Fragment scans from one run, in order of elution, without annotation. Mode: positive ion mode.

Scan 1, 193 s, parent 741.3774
strong (>30%): 325.1873 626.3155 440.2516 741.3757 230.1134 609.2866
medium (5-30%): 399.1897 326.1892 211.1454 511.2806 282.1827 512.2701 441.2495 558.2471 326.1301 396.2201 627.3156 229.1548 187.1099 442.2588 185.1639 494.2541 724.3695 480.7345 302.1338 212.1423 284.1587 397.2214 228.1725 244.1174 505.2237 234.1168 243.1318 302.1591 358.7139 283.1826

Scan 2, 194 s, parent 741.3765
strong (>30%): 440.2516 325.1880 741.3745 441.2543 512.2728 626.3188
medium (5-30%): 396.2235 230.1129 399.1857 183.1519 341.1797 302.1314 397.2206 231.0990 203.1003 511.2786 297.1913 211.1465 628.3209 326.1816 609.2809 213.0863 282.1800 368.2278 326.1349 426.2391 513.2720 610.2854 228.1684 598.3055 86.0610 512.3174 625.3340 110.0668 725.3734 442.1452

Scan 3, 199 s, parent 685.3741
strong (>30%): 685.3796 555.2871 668.3676 200.1007 538.2535 425.1772 442.1997 328.1627 683.4144 510.2700 229.1521 215.1420 676.8373 259.0909 491.1584 539.2590 556.3005 472.2463 258.1078 669.3632 247.1368 120.0802 498.2561 597.3337 372.1982 470.2650 346.2067 682.2941 186.0872 213.0877 386.2078 297.1216 467.2299 514.2857 300.1685 516.2653

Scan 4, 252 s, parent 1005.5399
strong (>30%): 531.2542 1005.5427 532.2600 694.3220
medium (5-30%): 695.3320 618.3210 617.3032 120.0761 248.1208 541.2539 758.4384 937.8664 425.7116 513.2625 211.1426 734.3746 531.9753 530.2849 520.2818 859.4670 246.1152 126.0204 367.0827 696.4179 893.3052 471.2328 493.1615 577.3492 585.2715 711.4488 436.2097 554.2430 289.1901 356.1472 434.2233 331.1958

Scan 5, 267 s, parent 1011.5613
strong (>30%): 496.2725 480.2784 497.2718
medium (5-30%): 498.2787 462.2627 481.2799 478.2613 464.2763 126.0245 479.2637 886.5549 482.2935 483.2836 514.2913 460.2533 516.2894 145.1028 515.2897 118.0848 423.2463 123.0612 579.7879 128.1628 383.9616 474.0723 173.0925 333.2480 448.2739 353.2447 463.2812 490.2965 719.4084 406.7173 684.8679 1011.5616 155.0789

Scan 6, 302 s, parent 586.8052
strong (>30%): 355.2613 373.2752
medium (5-30%): 374.2785 356.2642 505.3494 337.2570 506.3472 357.2728 247.1671 484.7745 201.1221 532.3033 269.1848 440.3209 239.1146 286.1589 405.3111 585.3022 531.3712 114.0926 425.2193 495.3093 245.1586 365.1009 487.3376 132.1013 189.1014 209.1311 355.1049 115.0479 290.0120 568.3046 277.1088 408.2005 457.2290 460.7368

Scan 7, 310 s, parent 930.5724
strong (>30%): 522.2853 464.2818
medium (5-30%): 523.2864 504.2752 465.2860 373.2729 486.2643 482.2854 505.2761 517.3285 524.2888 502.3014 354.2551 524.3533 432.2825 506.2882
weak (<5%): 376.1990 229.0930 503.3063 391.2902 483.2861 538.2446 599.0621 118.1149 374.2708 205.0719 461.5351 338.2863 527.1628 431.1384 518.3295 544.9365

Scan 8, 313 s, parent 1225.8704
strong (>30%): 373.2735 374.2771 817.5838 355.2627
medium (5-30%): 391.2820 389.2687 407.2780 818.5843 814.5560 815.5604 392.2876 816.5649 356.2653 390.2727 353.2460 813.5498 371.2574 375.2794
weak (<5%): 819.5872 409.2906

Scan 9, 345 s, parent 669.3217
strong (>30%): 493.2893 669.3218
medium (5-30%): 494.2923 252.0787 382.2022 155.1232 191.1120 314.6821 397.2683 219.1631 483.3481 177.0558 192.9281 356.2666 109.1033 298.1175 423.3272 130.0825 425.7396 326.1248 314.2803 262.0830 335.1756 213.1602 227.1148 319.2972 339.2639 383.1005 404.6745 156.1176 167.1010 326.1786 358.2861 463.2100 474.3180 359.2859

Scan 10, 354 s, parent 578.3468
strong (>30%): 578.3436
medium (5-30%): 136.0187 429.2213 265.0588 239.1115 110.0711 413.2647 94.0711 406.3242 439.0788 188.0668 393.1418 238.1197 434.6622 478.7926 482.2961 265.1171 113.0249 149.1339 375.3474 259.2047 466.2790 539.2454 354.1803 521.2189 530.3212 504.4555 431.2772 523.2814 353.2419 447.2418 294.2283 301.0666 560.3253 253.1343 541.2906

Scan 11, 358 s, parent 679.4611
strong (>30%): 679.4614
medium (5-30%): 290.0869 245.1994 203.1495 256.1195 655.0485 114.0545 633.3544 178.1318 188.0671 201.1062 83.0616 588.2430 166.0982 430.1078 647.3584 129.1075 167.1143 313.1052 151.0116 236.1426 222.0838 255.1342 596.7492 118.0676 136.0096 445.2826 653.0099 406.3128 486.3609 569.8657 662.2673 130.0874 181.0809 250.0196 663.7722

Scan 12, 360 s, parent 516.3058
strong (>30%): 184.0710
medium (5-30%): 191.1842 185.0770 447.2358 465.2508 155.1231 227.1775 166.0746 465.3062 466.2625 159.0846 126.0252 150.9720 110.0708 226.1271 95.0839 155.0934 81.0948 246.1894 124.0795 147.1039 137.1288 127.0576 175.1476 295.1934 320.2444 337.2495 393.3185 410.1913 448.2979 123.0575 149.1312 289.9708 327.2383 342.2189 429.2230

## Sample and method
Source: Mus musculus
Acquired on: maXis
Extract: ethanol-water (9:1)
Sex: female
Health: healthy
Genotype: specific pathogen free
Method: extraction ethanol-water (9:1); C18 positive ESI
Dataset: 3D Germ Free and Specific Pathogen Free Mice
